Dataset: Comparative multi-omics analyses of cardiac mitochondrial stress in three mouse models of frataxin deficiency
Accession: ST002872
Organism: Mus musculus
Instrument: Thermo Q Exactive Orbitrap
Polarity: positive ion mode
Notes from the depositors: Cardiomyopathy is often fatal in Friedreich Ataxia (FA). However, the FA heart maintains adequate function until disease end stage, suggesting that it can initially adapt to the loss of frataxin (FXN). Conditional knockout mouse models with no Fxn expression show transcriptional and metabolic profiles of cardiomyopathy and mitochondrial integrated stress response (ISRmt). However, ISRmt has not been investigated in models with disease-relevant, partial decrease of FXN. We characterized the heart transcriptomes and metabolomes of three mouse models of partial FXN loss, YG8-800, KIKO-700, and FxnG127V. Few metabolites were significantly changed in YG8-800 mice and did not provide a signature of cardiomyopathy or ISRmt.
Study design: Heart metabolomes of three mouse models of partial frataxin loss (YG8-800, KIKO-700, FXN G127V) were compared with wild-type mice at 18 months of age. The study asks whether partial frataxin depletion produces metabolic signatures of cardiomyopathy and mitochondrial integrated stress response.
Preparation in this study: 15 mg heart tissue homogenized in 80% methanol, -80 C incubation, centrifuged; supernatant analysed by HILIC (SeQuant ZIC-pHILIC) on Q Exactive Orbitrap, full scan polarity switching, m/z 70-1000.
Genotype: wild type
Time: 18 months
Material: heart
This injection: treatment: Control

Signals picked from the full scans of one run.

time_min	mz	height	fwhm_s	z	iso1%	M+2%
19.00	151.050	5.9e4	23	-	-	-
19.00	175.082	5.9e4	32	-	-	-
19.00	160.133	5.9e4	34	-	-	-
19.00	196.119	5.8e4	23	-	-	-
19.00	217.093	5.8e4	23	-	-	-
19.00	121.061	5.8e4	18	-	-	-
19.00	235.080	5.7e4	24	-	-	-
19.00	165.066	5.7e4	25	-	-	-
19.00	195.049	5.5e4	23	-	-	-
19.00	217.069	5.4e4	24	-	-	-
19.00	183.037	5.4e4	18	-	-	-
19.00	241.093	5.3e4	21	-	-	-
19.00	223.082	5.3e4	30	-	-	-
19.00	150.077	5.3e4	27	-	-	-
19.00	191.054	5.2e4	27	-	-	-
19.00	210.048	5.2e4	18	-	-	-
19.00	198.048	5.2e4	16	-	-	-
19.00	151.048	5.1e4	20	-	-	-
19.00	224.064	5.1e4	30	-	-	-
19.00	171.037	5.0e4	23	-	-	-
19.00	243.108	4.9e4	24	-	-	-
19.00	215.077	4.9e4	28	-	-	-
19.00	135.053	4.9e4	25	-	-	-
19.00	183.124	4.8e4	21	-	-	-
19.00	254.124	4.7e4	9	-	-	-
19.00	252.109	4.7e4	29	-	-	-
19.00	231.108	4.6e4	19	-	-	-
19.00	233.064	4.6e4	21	-	-	-
19.00	108.044	4.4e4	24	-	-	-
19.00	217.011	4.3e4	22	-	-	-
19.00	121.037	4.3e4	14	-	-	-
19.00	195.124	4.2e4	14	-	-	-
19.00	174.076	4.1e4	34	-	-	-
19.00	185.053	4.1e4	15	-	-	-
19.02	89.071	3.2e5	23	-	-	-
19.02	142.035	3.0e5	37	-	-	-
19.02	154.072	2.5e5	24	-	-	-
19.02	76.039	2.3e5	29	-	-	-
19.02	167.042	2.0e5	30	-	-	-
19.02	127.048	1.9e5	25	-	-	-
19.02	141.027	1.5e5	25	-	-	-
19.02	88.050	1.5e5	23	-	-	-
19.02	284.099	1.4e5	32	-	-	-
19.02	164.043	1.3e5	24	-	-	-
19.02	181.083	1.2e5	30	-	-	-
19.02	134.045	9.6e4	25	-	-	-
19.02	227.114	8.7e4	24	-	-	-
19.02	202.994	7.9e4	27	-	-	-
19.02	181.058	7.7e4	23	-	-	-
19.02	168.038	6.9e4	20	-	-	-
19.02	157.022	5.4e4	8	-	-	-
19.02	186.124	5.3e4	25	-	-	-
19.02	165.087	5.3e4	19	-	-	-
19.02	106.050	5.3e4	20	-	-	-
19.02	136.057	5.1e4	25	-	-	-
19.02	146.045	4.9e4	15	-	-	-
19.02	71.060	4.9e4	20	-	-	-
19.02	224.103	4.8e4	19	-	-	-
19.02	107.060	4.6e4	19	-	-	-
19.06	97.076	3.6e5	21	-	-	-
19.06	84.044	3.1e5	24	-	-	-
19.06	95.060	2.1e5	23	-	-	-
19.06	88.039	1.2e5	23	-	-	-
19.06	100.087	9.7e4	24	-	-	-
19.06	97.040	9.0e4	23	-	-	-
19.06	98.060	8.6e4	23	-	-	-
19.06	96.055	6.9e4	23	-	-	-
19.06	134.056	5.3e4	32	-	-	-
19.06	92.070	4.7e4	23	-	-	-
19.06	86.071	4.7e4	18	-	-	-
19.06	104.107	4.1e4	16	-	-	-
19.08	127.061	3.9e5	21	-	-	-
19.08	86.060	1.9e5	24	-	-	-
19.08	125.082	1.8e5	24	-	-	-
19.08	139.086	1.2e5	24	-	-	-
19.08	206.103	9.8e4	23	-	-	-
19.08	199.169	8.7e4	59	-	-	-
19.08	138.102	8.5e4	24	-	-	-
19.08	190.108	7.7e4	23	-	-	-
19.08	113.060	7.0e4	25	-	-	-
19.08	152.057	7.0e4	30	-	-	-
19.08	129.102	6.9e4	23	-	-	-
19.08	223.119	6.8e4	21	-	-	-
19.08	141.102	6.2e4	24	-	-	-
19.08	101.060	5.8e4	24	-	-	-
19.08	125.096	5.2e4	24	-	-	-
19.08	153.085	4.8e4	32	-	-	-
19.08	156.113	4.6e4	30	-	-	-
19.08	136.067	4.6e4	10	-	-	-
19.08	238.130	4.6e4	16	-	-	-
19.08	364.065	4.4e4	8	-	-	-
19.08	75.063	3.2e4	9	-	-	-
19.10	348.070	3.4e5	23	-	-	-
19.10	248.078	9.7e4	23	-	-	-
19.10	178.097	9.4e4	23	-	-	-
19.10	308.091	8.4e4	23	-	-	-
19.10	128.143	8.2e4	24	-	-	-
19.10	370.052	7.2e4	23	-	-	-
19.10	190.058	6.5e4	23	-	-	-
19.10	266.088	5.9e4	26	-	-	-
19.10	162.066	5.3e4	33	-	-	-
19.10	149.071	5.1e4	34	-	-	-
19.10	228.232	4.9e4	10	-	-	-
19.10	123.075	4.7e4	15	-	-	-
19.10	161.117	4.4e4	63	-	-	-
19.10	140.995	4.2e4	21	-	-	-
19.10	117.077	4.1e4	19	-	-	-
19.12	149.023	1.6e5	58	-	-	-
19.12	141.091	9.4e4	25	-	-	-
19.12	128.107	9.3e4	64	-	-	-
19.12	267.172	8.1e4	10	-	-	-
19.12	206.067	3.7e4	6	-	-	-
19.12	99.044	3.3e4	9	-	-	-
19.12	136.112	3.0e4	9	-	-	-
19.14	129.091	1.3e5	24	-	-	-
19.14	115.075	8.4e4	24	-	-	-
19.14	129.054	4.4e4	60	-	-	-
19.14	72.081	4.2e4	9	-	-	-
19.14	139.112	4.0e4	10	-	-	-
19.14	89.034	3.8e4	9	-	-	-
19.14	171.138	3.7e4	10	-	-	-
19.14	185.165	3.7e4	6	-	-	-
19.16	137.071	1.6e5	24	-	-	-
19.16	148.087	1.0e5	23	-	-	-
19.16	175.098	8.7e4	23	-	-	-
19.16	205.108	7.4e4	23	-	-	-
19.16	109.076	6.9e4	21	-	-	-
19.16	220.119	6.5e4	24	-	-	-
19.16	86.096	6.3e4	24	-	-	-
19.16	176.082	5.8e4	30	-	-	-
19.16	204.088	5.7e4	24	-	-	-
19.16	214.091	5.7e4	24	-	-	-
19.16	202.108	4.8e4	13	-	-	-
19.16	232.119	4.8e4	23	-	-	-
19.16	188.092	4.6e4	13	-	-	-
19.16	202.123	4.0e4	7	-	-	-
19.16	80.049	3.7e4	9	-	-	-
19.16	127.039	3.7e4	5	-	-	-
19.16	203.006	3.7e4	5	-	-	-
19.16	149.060	3.6e4	10	-	-	-
19.18	128.070	1.9e5	24	-	-	-
19.18	100.076	1.8e5	66	-	-	-
19.18	130.086	1.4e5	23	-	-	-
19.18	124.039	1.3e5	24	-	-	-
19.18	143.107	1.2e5	24	-	-	-
19.18	112.076	7.8e4	34	-	-	-
19.18	144.102	7.2e4	23	-	-	-
19.18	142.086	6.6e4	23	-	-	-
19.18	164.056	6.2e4	23	-	-	-
19.18	136.075	5.1e4	24	-	-	-
19.18	264.072	5.1e4	10	-	-	-
19.18	93.021	5.0e4	9	-	-	-
19.18	125.060	4.9e4	23	-	-	-
19.18	157.122	4.9e4	26	-	-	-
19.18	140.034	4.4e4	9	-	-	-
19.18	160.097	4.1e4	9	-	-	-
19.18	150.055	3.5e4	9	-	-	-
